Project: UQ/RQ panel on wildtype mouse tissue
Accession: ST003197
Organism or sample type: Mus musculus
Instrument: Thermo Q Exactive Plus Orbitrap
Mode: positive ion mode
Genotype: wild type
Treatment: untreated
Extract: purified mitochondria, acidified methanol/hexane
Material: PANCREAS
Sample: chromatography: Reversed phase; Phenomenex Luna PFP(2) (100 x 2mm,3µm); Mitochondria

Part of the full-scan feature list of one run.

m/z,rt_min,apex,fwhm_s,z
826.491,11.16,3.2e4,2,-
824.451,11.16,3.6e4,2,-
872.574,11.17,4.9e4,17,-
836.417,11.17,3.3e4,1,-
879.559,11.17,2.2e4,2,-
772.620,11.17,2.2e4,7,-
815.549,11.17,2.3e4,4,-
850.467,11.18,3.6e4,3,-
931.517,11.18,2.7e4,5,-
928.609,11.18,3.6e4,9,-
834.494,11.18,2.6e4,2,-
882.491,11.18,2.2e4,1,-
891.472,11.18,3.2e4,10,-
771.518,11.18,2.9e4,1,-
879.578,11.19,2.7e4,1,-
944.477,11.19,2.4e4,2,-
731.594,11.19,2.6e4,15,-
832.243,11.19,3.7e4,56,-
826.470,11.19,3.5e4,2,-
804.577,11.19,2.2e4,2,-
846.571,11.19,2.2e4,3,-
796.560,11.20,2.8e4,5,-
931.525,11.20,2.5e4,1,-
829.501,11.20,2.2e4,1,-
844.625,11.20,2.6e4,2,-
864.559,11.20,2.6e4,1,-
773.513,11.20,2.5e4,2,-
834.254,11.20,2.5e4,6,-
883.520,11.20,2.2e4,9,-
817.677,11.21,3.7e4,2,-
926.530,11.21,4.4e4,5,-
834.242,11.21,2.3e4,4,-
927.518,11.21,2.1e4,9,-
731.600,11.21,2.2e4,1,-
866.466,11.21,2.1e4,15,-
815.703,11.22,5.2e4,1,-
814.645,11.22,7.5e4,2,-
834.506,11.22,3.0e4,1,-
873.571,11.22,2.7e4,2,-
832.605,11.22,3.2e4,10,-
770.516,11.22,2.8e4,3,-
890.465,11.23,5.5e4,1,-
878.573,11.23,4.6e4,2,-
926.537,11.23,3.9e4,3,-
891.444,11.23,3.6e4,2,-
893.457,11.23,2.7e4,2,-
873.571,11.24,2.9e4,9,-
931.519,11.24,2.5e4,2,-
772.622,11.24,2.1e4,3,-
882.502,11.25,2.1e4,5,-
817.677,11.25,3.8e4,3,-
878.573,11.26,5.1e4,3,-
772.506,11.27,5.4e4,5,-
892.464,11.27,3.3e4,1,1
815.704,11.27,5.0e4,2,-
864.557,11.27,2.2e4,2,-
836.417,11.28,3.0e4,4,-
926.523,11.28,3.7e4,4,-
796.564,11.28,2.8e4,5,-
892.457,11.28,3.4e4,1,-
907.614,11.28,2.9e4,3,-
850.490,11.29,3.2e4,6,-
732.551,11.29,2.9e4,6,-
834.490,11.29,2.1e4,5,-
943.490,11.29,2.8e4,4,-
878.564,11.30,4.8e4,2,1
834.254,11.30,2.7e4,4,-
704.586,11.30,2.5e4,2,-
815.550,11.30,2.3e4,3,-
944.480,11.30,2.2e4,1,-
897.488,11.30,2.3e4,5,-
844.474,11.30,2.4e4,16,-
770.518,11.30,2.1e4,2,-
796.568,11.31,2.5e4,6,-
826.485,11.31,2.4e4,6,-
833.593,11.31,2.3e4,3,-
856.596,11.31,2.1e4,1,-
844.448,11.32,2.2e4,1,-
882.507,11.32,2.4e4,2,-
931.520,11.33,2.9e4,9,-
773.512,11.34,3.1e4,7,-
834.241,11.34,2.6e4,1,-
879.562,11.34,2.1e4,1,-
844.452,11.36,3.1e4,2,-
704.584,11.36,2.4e4,1,-
894.484,11.36,2.1e4,3,-
880.505,11.36,3.7e4,12,-
804.567,11.36,2.9e4,3,-
817.654,11.36,3.9e4,2,-
926.520,11.37,3.2e4,6,-
834.251,11.37,2.6e4,2,-
846.582,11.38,2.1e4,2,-
834.499,11.38,3.2e4,3,-
880.508,11.39,3.9e4,2,-
894.481,11.39,2.2e4,2,-
834.491,11.39,2.3e4,1,-
815.550,11.40,2.6e4,5,-
931.520,11.41,2.4e4,1,-
804.578,11.41,2.7e4,2,-
834.245,11.41,2.4e4,3,-
796.557,11.41,2.2e4,1,-
878.559,11.42,4.1e4,1,-
770.546,11.43,2.3e4,2,-
814.645,11.44,7.4e4,2,-
892.458,11.44,3.4e4,9,-
815.552,11.44,2.8e4,3,-
880.608,11.44,2.6e4,2,-
844.453,11.44,3.2e4,2,-
864.569,11.44,2.6e4,4,-
926.542,11.45,3.5e4,1,-
836.417,11.45,2.9e4,1,-
814.646,11.46,7.2e4,1,-
842.580,11.46,5.2e4,1,-
844.610,11.46,2.9e4,1,1
890.604,11.47,2.8e4,4,-
804.567,11.48,2.4e4,1,-
